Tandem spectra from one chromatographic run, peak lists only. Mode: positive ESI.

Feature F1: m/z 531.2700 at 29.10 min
119.0834(100.0)
271.1097(29.1)
291.2335(66.0)
329.2197(27.4)
357.1337(81.7)
358.1502(28.6)
493.3717(27.4)
528.5070(61.0)
529.3699(73.4)
529.5229(38.2)

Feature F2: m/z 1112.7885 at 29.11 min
133.0917(9.3)
271.2353(6.2)
316.1862(8.7)
373.1312(9.2)
533.1440(6.3)
801.4358(7.8)
892.3050(7.0)
1110.6173(7.5)
1110.7847(7.7)
1112.7758(100.0)

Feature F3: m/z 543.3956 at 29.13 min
117.0855(70.8)
133.0836(100.0)
265.1720(43.5)
285.2797(99.6)
292.0506(51.3)
305.2486(66.9)
309.1957(60.0)
329.3035(72.7)
353.2112(67.1)
503.3037(47.6)

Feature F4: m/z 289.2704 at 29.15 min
89.0384(37.0)
95.0880(39.8)
103.0626(45.4)
118.0338(62.1)
119.0712(34.3)
133.0672(100.0)
144.0780(34.3)
273.2604(27.8)
287.2233(29.6)

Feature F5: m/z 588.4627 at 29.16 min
291.2295(100.0)
292.2304(18.6)
293.1873(15.6)
311.1828(87.6)
312.1839(20.1)
331.2599(25.9)
349.2660(18.3)
355.2069(19.0)
437.3214(19.8)
571.4196(66.2)

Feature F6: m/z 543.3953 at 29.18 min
105.0681(20.0)
117.0881(32.1)
133.0837(100.0)
265.1686(18.8)
283.1712(20.7)
285.2753(54.8)
309.1891(39.1)
329.3000(45.3)
353.2142(37.8)
428.2559(30.9)

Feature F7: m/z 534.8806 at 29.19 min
101.0527(92.6)
107.0814(66.3)
110.0535(48.0)
130.0537(47.4)
136.0701(85.2)
298.3302(49.7)
357.1553(100.0)
359.1390(53.2)
532.4503(79.5)
533.3434(70.3)

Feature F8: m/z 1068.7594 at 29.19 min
130.0764(2.1)
338.1434(2.5)
357.1360(4.0)
407.2979(2.2)
556.2982(2.5)
605.5241(3.2)
962.3508(2.1)
1051.7198(2.7)
1066.6896(2.1)
1068.7512(100.0)

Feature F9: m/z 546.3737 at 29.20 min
117.0870(19.3)
119.0832(100.0)
133.0815(49.2)
285.2815(18.7)
291.2263(14.7)
309.1964(15.2)
329.3024(14.9)
531.2685(22.9)
543.5567(18.0)
544.5507(14.6)

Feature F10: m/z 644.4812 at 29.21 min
105.0656(36.4)
117.0875(48.4)
291.2149(44.0)
311.2424(64.2)
327.2023(31.6)
357.1421(44.0)
407.2876(32.2)
627.4611(39.3)
642.4722(100.0)
644.4729(59.5)

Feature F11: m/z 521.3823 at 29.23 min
133.0814(40.9)
176.0912(18.6)
270.0742(70.5)
288.0831(100.0)
309.1895(22.5)
330.1306(18.2)
353.2174(20.8)
404.1214(19.1)
503.3032(24.8)
519.3428(22.5)

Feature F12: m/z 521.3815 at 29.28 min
117.0895(25.0)
133.0854(100.0)
270.0762(33.3)
285.2784(44.9)
288.0808(61.7)
309.1901(33.5)
329.2984(43.2)
353.2137(42.0)
397.2432(21.8)
503.3138(31.7)

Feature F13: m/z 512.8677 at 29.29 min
91.0458(17.1)
101.0574(29.7)
117.0660(15.3)
355.3192(16.7)
357.1608(15.3)
427.2645(14.6)
475.3078(17.1)
495.3816(19.8)
510.5262(100.0)
511.3639(22.3)

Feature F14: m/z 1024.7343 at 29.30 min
117.0890(1.4)
133.0832(6.3)
175.0946(1.8)
285.9969(1.4)
357.1396(3.7)
487.2904(1.4)
532.3452(1.4)
1007.7086(3.2)
1009.6929(1.8)
1024.7281(100.0)

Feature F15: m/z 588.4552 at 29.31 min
291.2304(81.4)
292.2289(16.1)
293.1736(17.6)
311.1826(100.0)
312.1890(17.5)
331.2604(20.1)
437.3211(23.9)
571.4138(50.6)
572.4139(20.0)
588.4487(40.7)

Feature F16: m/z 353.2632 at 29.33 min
103.0476(3.1)
109.1033(3.9)
123.0450(3.1)
267.1121(2.7)
283.2072(3.1)
291.2887(3.1)
319.3100(2.6)
336.2677(2.8)
351.3380(3.6)
353.2629(100.0)

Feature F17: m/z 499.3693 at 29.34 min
117.0861(26.5)
131.0759(21.8)
133.0844(100.0)
265.1615(45.0)
285.2764(33.6)
291.2372(29.2)
353.2152(41.2)
459.2753(27.0)
483.3537(25.8)
497.3204(50.2)

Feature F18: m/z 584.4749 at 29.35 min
283.2590(69.5)
291.2277(29.0)
293.1701(27.3)
301.2725(28.3)
311.1785(56.8)
437.3305(33.7)
567.4420(39.5)
571.4166(52.4)
582.4102(32.2)
582.5427(100.0)

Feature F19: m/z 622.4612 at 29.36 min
109.0622(25.4)
117.0846(28.4)
291.2135(71.3)
309.2479(25.4)
349.2635(49.6)
353.2587(100.0)
378.2922(23.0)
407.2946(80.0)
465.3232(25.4)
619.3833(23.9)

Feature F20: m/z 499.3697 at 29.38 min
117.0865(28.9)
133.0833(100.0)
283.1749(20.4)
285.2749(47.5)
291.2223(20.5)
309.1905(27.2)
327.1949(26.9)
329.2989(41.5)
459.2725(28.1)
482.3875(19.7)

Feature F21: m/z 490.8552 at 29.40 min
101.0664(42.5)
259.1579(16.1)
327.2509(19.2)
353.2638(76.9)
354.2754(29.4)
357.1414(100.0)
423.3029(16.5)
437.2671(23.8)
473.2886(21.9)
489.3493(78.1)

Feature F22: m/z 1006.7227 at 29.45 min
101.0558(66.1)
291.2058(5.4)
311.2867(6.6)
342.2290(8.9)
423.3083(7.2)
455.3189(5.2)
552.3334(5.8)
596.4186(5.4)
685.4626(5.7)
1006.7153(100.0)

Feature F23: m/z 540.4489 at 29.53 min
270.2748(23.5)
292.0596(11.1)
301.2727(48.7)
310.0598(5.6)
447.3639(8.7)
465.3695(5.4)
523.4221(17.5)
524.4255(7.3)
538.3616(9.2)
538.5894(100.0)

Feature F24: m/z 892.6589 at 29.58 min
325.2138(23.0)
331.3180(26.1)
359.1328(26.5)
447.3344(21.3)
475.1008(20.0)
505.5586(22.6)
647.2589(20.9)
876.6204(38.3)
877.6234(100.0)
877.8040(23.0)

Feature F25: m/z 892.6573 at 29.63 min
87.0373(22.7)
117.0792(28.3)
133.0797(45.9)
270.0268(41.2)
421.3147(22.7)
469.3179(23.2)
474.2848(22.3)
876.6451(73.8)
877.6100(100.0)
878.6290(59.7)

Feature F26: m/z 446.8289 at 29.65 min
107.0494(49.5)
110.0544(62.6)
111.1104(48.5)
119.0829(65.7)
391.3529(57.6)
409.3575(100.0)
410.3760(57.6)
411.2404(51.5)
424.1339(60.6)
444.3347(54.6)

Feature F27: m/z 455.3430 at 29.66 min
133.0806(8.3)
273.0272(51.0)
274.0311(11.6)
305.2489(5.5)
309.1823(6.1)
413.1828(100.0)
414.1834(23.6)
437.3263(6.0)
453.3027(10.9)
455.3419(26.7)

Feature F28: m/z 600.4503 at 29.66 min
105.0644(49.3)
106.0702(44.4)
117.0898(58.4)
270.0271(67.0)
291.2117(100.0)
349.2585(91.0)
407.2930(55.2)
408.3111(47.1)
465.3228(41.6)
598.5529(67.4)

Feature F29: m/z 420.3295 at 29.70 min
101.0564(10.9)
129.0880(4.4)
171.1387(100.0)
172.1416(11.7)

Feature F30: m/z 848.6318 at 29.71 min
133.0834(5.4)
330.3082(5.2)
425.2563(3.7)
519.3354(6.8)
520.3288(4.1)
636.3826(7.4)
831.5972(20.5)
832.6057(47.1)
833.5990(16.4)
848.6277(100.0)

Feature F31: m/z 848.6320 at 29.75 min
133.0810(11.4)
265.1600(4.2)
329.3044(6.0)
330.3032(6.2)
357.1392(4.2)
831.5875(12.6)
832.5958(59.9)
832.8354(4.9)
833.5981(17.8)
848.6244(100.0)

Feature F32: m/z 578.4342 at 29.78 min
105.0010(37.9)
117.0857(98.7)
291.2052(45.3)
292.2210(35.8)
349.2568(100.0)
357.1610(34.5)
367.2710(61.2)
407.3027(91.0)
465.3494(42.2)
576.4145(59.5)

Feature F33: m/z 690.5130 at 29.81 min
301.1345(11.0)
335.1592(15.8)
355.2043(19.8)
357.1475(12.2)
481.3455(51.0)
539.3914(16.6)
551.5021(21.7)
673.4790(38.2)
674.4754(11.6)
690.5076(100.0)

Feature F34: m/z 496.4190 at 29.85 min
283.1753(6.7)
301.2688(4.3)
479.3867(4.5)
494.5616(100.0)

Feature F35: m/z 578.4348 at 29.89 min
117.0900(100.0)
291.2127(49.1)
296.1111(29.1)
349.2585(62.2)
360.1332(33.5)
396.2361(30.8)
465.3376(35.3)
478.1352(94.5)
479.1424(31.9)
487.2632(34.0)

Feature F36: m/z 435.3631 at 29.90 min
135.1063(50.4)
181.1406(52.2)
251.0429(73.4)
269.2298(69.0)
295.2228(49.5)
366.3023(69.9)
393.2981(65.5)
416.2673(80.5)
420.3041(87.6)
433.3642(100.0)

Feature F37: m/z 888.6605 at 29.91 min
111.0776(100.0)
113.0528(46.4)
157.1202(41.8)
302.1009(48.2)
319.2240(46.4)
373.3500(47.3)
402.3280(43.6)
637.3721(43.6)
644.3793(70.9)
883.5074(45.5)

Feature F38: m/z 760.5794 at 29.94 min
117.0854(1.2)
133.0862(1.7)
285.2800(2.4)
309.1895(1.0)
329.3016(2.3)
547.3252(2.0)
743.5461(20.2)
744.5501(10.8)
745.5480(2.4)
760.5737(100.0)

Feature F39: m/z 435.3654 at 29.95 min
101.0628(100.0)
105.0612(50.4)
251.0444(93.5)
296.2296(85.6)
330.1529(43.9)
332.0871(67.6)
391.2104(53.2)
417.3041(44.6)
419.3041(48.9)
433.2050(71.2)

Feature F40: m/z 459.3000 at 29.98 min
291.1127(5.8)
347.1718(23.6)
348.1779(6.8)
403.2400(7.8)
457.3477(100.0)

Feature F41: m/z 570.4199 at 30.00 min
110.0521(22.6)
141.0714(25.6)
269.2411(52.9)
309.1779(24.5)
358.1382(29.2)
371.2272(100.0)
553.4280(44.8)
568.4285(24.5)
568.6024(51.8)
570.4181(27.0)

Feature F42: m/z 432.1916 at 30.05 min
149.0228(3.2)
266.0747(4.0)
274.0511(2.3)
277.2188(2.4)
286.0232(6.8)
300.0396(4.1)
302.0519(3.0)
330.0868(5.4)
332.0770(1.7)
432.1904(100.0)

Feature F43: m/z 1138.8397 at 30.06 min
97.0574(3.5)
115.0729(9.8)
117.0887(13.0)
118.0925(5.3)
299.1239(2.2)
333.2812(2.7)
483.3544(2.5)
1121.7834(2.7)
1136.8409(3.2)
1138.8287(100.0)

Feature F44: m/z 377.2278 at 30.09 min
100.0721(18.2)
105.0681(16.3)
109.1125(8.0)
156.1362(100.0)
157.1387(14.1)
273.0607(8.9)
299.2199(15.6)
361.2500(7.8)
362.3343(9.3)
375.3060(13.2)

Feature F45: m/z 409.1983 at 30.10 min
95.0427(10.0)
97.0916(7.7)
107.0655(9.0)
133.0882(7.6)
251.0466(100.0)
252.0411(8.1)
373.3215(8.7)
391.3356(16.7)
407.3243(13.7)
409.1982(39.9)

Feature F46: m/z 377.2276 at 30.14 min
100.0723(6.9)
156.1355(100.0)
157.1430(12.2)
299.2206(4.8)
377.2289(17.3)

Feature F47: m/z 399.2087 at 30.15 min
98.0918(1.2)
105.0624(1.5)
277.2081(3.3)
295.2254(4.1)
300.1441(1.2)
357.1448(7.3)
363.3044(1.1)
365.3206(2.5)
397.3513(1.3)
399.2068(100.0)

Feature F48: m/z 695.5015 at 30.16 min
117.0912(23.9)
277.2134(23.7)
291.2122(33.2)
299.2522(34.5)
307.2648(24.5)
349.2584(32.7)
351.2502(26.5)
424.3058(20.8)
677.4589(28.1)
693.4587(100.0)

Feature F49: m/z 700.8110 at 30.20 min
101.0610(58.1)
133.0880(100.0)
265.1655(64.3)
277.2080(60.5)
298.7161(54.3)
313.3020(62.9)
397.2361(52.4)
503.2985(69.1)
532.3772(53.4)
698.5054(65.3)

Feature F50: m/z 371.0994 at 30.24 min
106.0829(100.0)
285.0111(41.7)
311.2910(50.0)
324.3352(18.4)
354.3065(14.8)
355.0762(14.9)
356.2711(18.5)
368.4202(32.8)
369.2923(84.9)
369.4221(74.9)

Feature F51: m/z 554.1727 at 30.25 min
281.0519(10.6)
285.0097(12.9)
297.0782(13.1)
299.0618(29.3)
355.0679(100.0)
356.0682(29.4)
357.0649(20.1)
371.0986(65.7)
372.0998(20.9)
373.0933(17.8)

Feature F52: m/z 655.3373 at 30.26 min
107.0810(5.7)
270.0324(5.8)
350.1209(34.0)
351.1367(5.9)
365.1471(45.5)
366.1470(8.8)
459.2816(6.7)
543.2137(7.9)
653.4100(8.9)
655.3345(100.0)

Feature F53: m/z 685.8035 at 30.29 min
117.0873(20.9)
133.0793(23.1)
265.1576(31.8)
301.2638(23.9)
341.7706(21.7)
357.1445(100.0)
397.2446(32.2)
670.5161(20.5)
683.4037(20.7)
683.6125(20.4)

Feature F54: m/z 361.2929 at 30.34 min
105.0330(100.0)
108.0402(96.9)
113.0591(52.1)
319.2563(73.5)
327.2302(55.1)
343.2530(62.2)
344.3242(60.2)
345.1371(69.4)
359.1379(80.7)
359.2607(79.6)

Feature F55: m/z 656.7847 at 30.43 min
117.0873(51.7)
133.0807(71.1)
295.6887(34.7)
309.1855(38.7)
313.3094(100.0)
353.2110(59.8)
357.3346(96.7)
363.7922(39.6)
397.2394(34.7)
459.2787(33.6)

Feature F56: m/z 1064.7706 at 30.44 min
101.0548(69.6)
1064.7577(100.0)

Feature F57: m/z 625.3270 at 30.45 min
309.2719(4.1)
319.1029(4.6)
320.1124(16.9)
321.1142(5.0)
335.1371(37.3)
336.1354(4.9)
513.2005(16.9)
611.4782(6.1)
623.3802(5.8)
625.3221(100.0)

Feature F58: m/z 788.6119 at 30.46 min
309.2236(5.9)
341.3385(5.9)
347.2858(5.1)
465.3159(4.6)
583.4064(6.4)
603.5198(11.2)
621.2227(4.6)
647.9740(4.7)
771.5790(6.5)
788.6031(100.0)

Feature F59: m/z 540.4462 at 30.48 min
101.0573(7.7)
133.0833(13.6)
285.2751(19.4)
327.1993(41.4)
328.2005(6.5)
329.3018(14.0)
479.3872(8.8)
523.4163(100.0)
524.4198(29.0)
540.4443(19.4)

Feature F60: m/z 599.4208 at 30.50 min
119.0858(6.8)
279.1763(9.9)
301.2704(24.3)
309.2800(100.0)
310.2830(20.3)
407.3266(8.7)
415.2459(9.0)
581.4591(13.0)
585.4323(7.0)
597.3838(7.3)

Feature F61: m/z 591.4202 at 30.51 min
107.0757(4.0)
133.0883(5.0)
309.3154(10.0)
310.3111(5.7)
411.3596(100.0)
412.3622(35.4)
413.3615(7.7)
429.3622(10.4)
589.4117(11.4)

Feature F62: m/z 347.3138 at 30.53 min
103.0776(46.5)
107.0810(57.0)
108.0333(80.7)
119.0808(51.8)
128.0666(43.8)
149.0193(68.4)
313.3478(50.0)
327.2838(74.6)
331.2534(66.7)
345.2223(100.0)

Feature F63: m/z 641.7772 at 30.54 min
117.0854(27.5)
133.0834(63.8)
265.1612(17.0)
283.2588(100.0)
284.2649(18.6)
309.1877(46.6)
313.3068(35.1)
353.2192(21.0)
357.3345(41.5)
397.2398(20.4)

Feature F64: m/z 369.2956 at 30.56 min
335.2923(2.7)
353.2675(0.8)
354.3040(0.5)
367.2638(1.9)
369.2943(100.0)

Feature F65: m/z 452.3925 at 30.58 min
133.0845(19.7)
285.2747(13.4)
286.2834(4.1)
329.3061(6.0)
391.3362(6.9)
435.3659(100.0)
436.3701(21.8)
437.3691(5.0)

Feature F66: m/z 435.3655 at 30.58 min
107.0779(22.6)
313.2795(22.9)
365.3028(34.7)
366.3035(29.4)
375.3155(100.0)
385.2992(54.5)
399.3200(25.1)
403.3226(38.5)
421.3426(31.2)
433.3349(32.2)

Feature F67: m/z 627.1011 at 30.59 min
133.0858(72.7)
265.1689(83.1)
291.2116(53.9)
309.1880(62.8)
313.3103(84.1)
353.2178(58.9)
357.3337(100.0)
411.3618(85.2)
429.3714(77.8)
447.3831(56.0)

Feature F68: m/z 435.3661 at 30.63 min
133.0850(39.8)
277.2187(57.6)
291.2566(32.5)
366.3046(100.0)
367.3087(44.5)
375.3232(44.5)
380.3146(34.6)
383.2955(46.1)
403.3148(53.9)
433.3505(66.0)

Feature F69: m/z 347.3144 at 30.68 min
107.0717(34.8)
111.1134(34.8)
115.0566(42.6)
117.0671(35.6)
133.0842(100.0)
151.0977(86.1)
286.2607(34.8)
328.2088(35.6)
333.2978(59.1)
345.2227(51.3)

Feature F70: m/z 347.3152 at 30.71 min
89.0533(86.6)
117.0737(58.6)
133.0934(62.6)
148.0372(49.3)
149.0150(53.3)
151.0898(100.0)
276.1298(52.0)
287.2501(52.0)
297.2348(53.3)
333.3412(49.3)

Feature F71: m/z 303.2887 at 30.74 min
47.9493(15.7)
89.0528(28.7)
91.0458(18.0)
92.0527(30.3)
96.0369(18.0)
97.0208(15.2)
105.0623(25.3)
107.0680(100.0)
110.0572(48.9)
129.0686(39.9)

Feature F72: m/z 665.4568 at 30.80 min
265.1728(22.0)
283.2599(100.0)
325.2660(26.8)
353.2135(22.6)
380.3238(47.7)
383.3444(23.5)
607.3985(21.7)
649.4547(28.8)
663.4498(40.2)
665.4473(48.7)

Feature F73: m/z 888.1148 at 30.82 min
133.0781(44.1)
283.2646(68.7)
333.1893(77.1)
377.2017(74.9)
418.1340(100.0)
421.2332(45.8)
463.2498(57.0)
507.2834(58.6)
771.4264(40.2)
877.5071(38.5)

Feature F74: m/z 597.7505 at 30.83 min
133.0845(100.0)
265.1589(32.4)
309.1899(27.3)
313.3109(67.6)
315.2866(23.5)
327.2025(22.5)
353.2222(34.9)
357.3309(48.7)
397.2396(37.2)
581.4600(20.4)

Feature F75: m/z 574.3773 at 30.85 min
101.0675(100.0)
102.1230(36.7)
103.1318(4.3)
283.2647(19.3)
284.2657(7.1)
309.2824(4.2)
572.3878(6.2)
572.5511(4.7)

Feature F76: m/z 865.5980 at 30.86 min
117.0872(29.6)
133.0808(26.5)
309.2797(100.0)
313.2810(24.9)
333.1982(29.2)
377.2150(31.5)
421.2536(42.4)
441.2502(28.0)
474.3047(56.8)
860.0555(29.2)

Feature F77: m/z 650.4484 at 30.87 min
133.0837(100.0)
265.1611(69.0)
296.1911(48.6)
309.1971(46.6)
327.1993(41.0)
339.3236(63.2)
353.2099(56.7)
383.3445(55.3)
397.2407(47.6)
650.4496(50.8)

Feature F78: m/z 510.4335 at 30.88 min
301.2709(17.9)
302.2736(4.3)
493.3997(6.7)
508.5771(100.0)

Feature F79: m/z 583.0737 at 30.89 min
117.0900(30.4)
133.0844(100.0)
265.1596(28.9)
283.1788(18.2)
309.1900(33.7)
313.3052(41.7)
353.2145(17.7)
357.3298(28.8)
371.2196(16.2)
397.2421(34.5)

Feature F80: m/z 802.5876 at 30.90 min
283.2598(100.0)
284.2618(30.2)
309.1967(5.2)
405.3295(4.5)
423.3106(4.5)
785.5630(10.3)
786.5449(9.3)
787.5675(10.5)
802.5836(56.2)

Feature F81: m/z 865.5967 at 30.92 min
133.0810(100.0)
267.1379(41.3)
313.3037(74.4)
333.1835(39.4)
358.3476(34.3)
377.2179(46.5)
386.3088(45.3)
857.5861(48.0)
858.0718(38.6)
858.5768(58.3)

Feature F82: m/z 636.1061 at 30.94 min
97.0983(31.4)
101.0559(34.5)
117.0880(33.0)
133.0827(100.0)
265.1625(42.3)
297.2750(38.3)
309.1884(36.5)
339.3241(55.1)
353.2211(47.7)
397.2363(31.2)

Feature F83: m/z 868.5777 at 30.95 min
115.0687(93.2)
126.0767(91.5)
133.0864(91.5)
322.2236(96.6)
322.7169(94.9)
343.7827(96.6)
345.7321(89.8)
366.3853(100.0)
448.2805(100.0)
493.3392(89.8)

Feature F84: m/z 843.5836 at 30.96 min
117.0867(18.4)
133.0888(40.0)
313.3064(30.4)
357.3358(43.0)
358.3377(18.9)
377.2049(17.1)
835.5771(69.9)
836.0594(67.9)
836.5726(43.2)
843.5751(100.0)

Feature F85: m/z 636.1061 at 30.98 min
111.1146(52.1)
117.0876(72.0)
133.0857(100.0)
265.1654(62.4)
283.1771(41.9)
339.3167(96.4)
353.2119(55.4)
371.2222(46.7)
383.3463(72.3)
397.2443(63.4)

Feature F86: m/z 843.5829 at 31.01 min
133.0848(88.3)
274.1778(17.4)
309.1868(17.7)
313.3008(20.9)
357.3355(24.2)
835.0556(35.3)
835.5721(45.0)
836.0742(100.0)
836.5938(17.2)
843.5823(81.2)

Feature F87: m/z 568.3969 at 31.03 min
117.0877(28.2)
133.0839(100.0)
265.1644(21.3)
309.1881(34.4)
313.3054(40.9)
353.2148(23.3)
357.3359(21.5)
371.2242(14.8)
397.2388(27.1)
566.6170(77.2)

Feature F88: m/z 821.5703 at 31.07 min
117.0879(14.2)
133.0831(38.0)
313.3091(26.1)
357.3379(12.3)
363.7856(14.8)
813.0525(18.9)
813.5558(65.1)
814.0563(29.7)
814.5574(18.6)
821.5674(100.0)

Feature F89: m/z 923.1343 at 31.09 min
133.0921(100.0)
288.1479(77.4)
299.2543(80.7)
305.1275(80.7)
310.1892(80.7)
371.2446(83.9)
386.2199(74.2)
451.2814(82.3)
463.2321(95.2)
900.5801(77.4)

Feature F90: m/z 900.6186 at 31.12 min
126.0380(13.2)
320.2559(14.4)
349.1977(19.1)
368.1181(18.9)
646.3444(33.5)
659.3738(15.3)
821.5654(30.9)
822.0726(100.0)
822.5959(23.1)
826.4955(17.9)

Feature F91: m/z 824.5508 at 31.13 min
133.0864(19.0)
270.7067(20.6)
309.2738(100.0)
314.7278(20.0)
333.1776(27.3)
336.7480(21.9)
344.2380(30.0)
358.7581(32.9)
389.2742(21.7)
824.5566(75.4)

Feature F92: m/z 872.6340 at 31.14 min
133.0869(23.2)
292.0564(28.6)
298.1654(26.6)
309.2796(100.0)
310.2686(52.2)
311.2800(80.3)
402.9286(27.6)
440.3122(24.1)
710.6340(28.6)
840.6901(22.7)

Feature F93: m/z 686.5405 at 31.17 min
269.1962(1.3)
301.2688(4.1)
539.4542(2.1)
540.4553(1.8)
666.5360(5.4)
667.5302(4.4)
668.5220(2.3)
669.5168(3.7)
684.5530(12.4)
686.5393(100.0)

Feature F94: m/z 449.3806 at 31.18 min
117.0838(23.1)
257.2494(22.3)
267.1723(33.7)
301.2720(41.9)
363.3058(37.0)
403.3367(26.9)
431.3385(22.3)
433.3287(20.5)
435.3593(100.0)
447.3307(55.4)

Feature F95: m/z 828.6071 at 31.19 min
309.2775(100.0)
310.2807(57.4)
311.2874(11.9)
335.2949(4.9)
409.3223(4.1)
439.1331(5.3)
565.5391(4.7)
811.5533(5.5)
812.5729(28.5)
828.5955(51.5)

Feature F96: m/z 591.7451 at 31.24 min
117.0866(39.4)
133.0858(100.0)
265.1605(52.0)
283.1683(39.1)
309.1860(53.2)
339.3228(62.1)
353.2118(43.2)
371.2334(28.5)
383.3546(50.0)
397.2321(33.8)

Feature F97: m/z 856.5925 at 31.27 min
111.1163(35.2)
133.0829(77.6)
423.2990(37.9)
777.5262(96.2)
778.0231(42.0)
782.4815(40.7)
848.5770(52.5)
849.0794(100.0)
850.0673(43.0)
856.6033(69.2)

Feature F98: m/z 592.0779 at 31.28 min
95.0811(53.4)
97.0984(49.1)
101.0568(43.3)
111.1155(60.5)
133.0836(100.0)
309.1889(66.7)
327.2007(51.2)
339.3280(64.5)
353.2133(56.5)
415.2530(41.8)

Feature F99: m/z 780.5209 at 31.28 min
292.7202(8.2)
309.2748(41.7)
313.3011(8.3)
322.2386(8.2)
333.1909(7.7)
377.2141(8.1)
767.5427(10.0)
772.0153(11.7)
772.5081(9.7)
780.5207(100.0)

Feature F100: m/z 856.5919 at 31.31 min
111.1127(37.4)
133.0836(97.3)
309.1909(36.5)
339.3277(31.5)
437.2199(23.2)
848.5762(37.8)
849.0755(100.0)
849.5656(30.3)
850.5590(32.0)
856.5889(62.2)

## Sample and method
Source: Bacteria (unidentified marine isolate)
Mass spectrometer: micrOTOF-Q II
Medium: A1 liquid medium
Method: C18 reverse phase, ESI positive, micrOTOF-Q II
Extract: ethyl acetate
Material: bacterial culture extract
Insecticidal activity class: C
Project: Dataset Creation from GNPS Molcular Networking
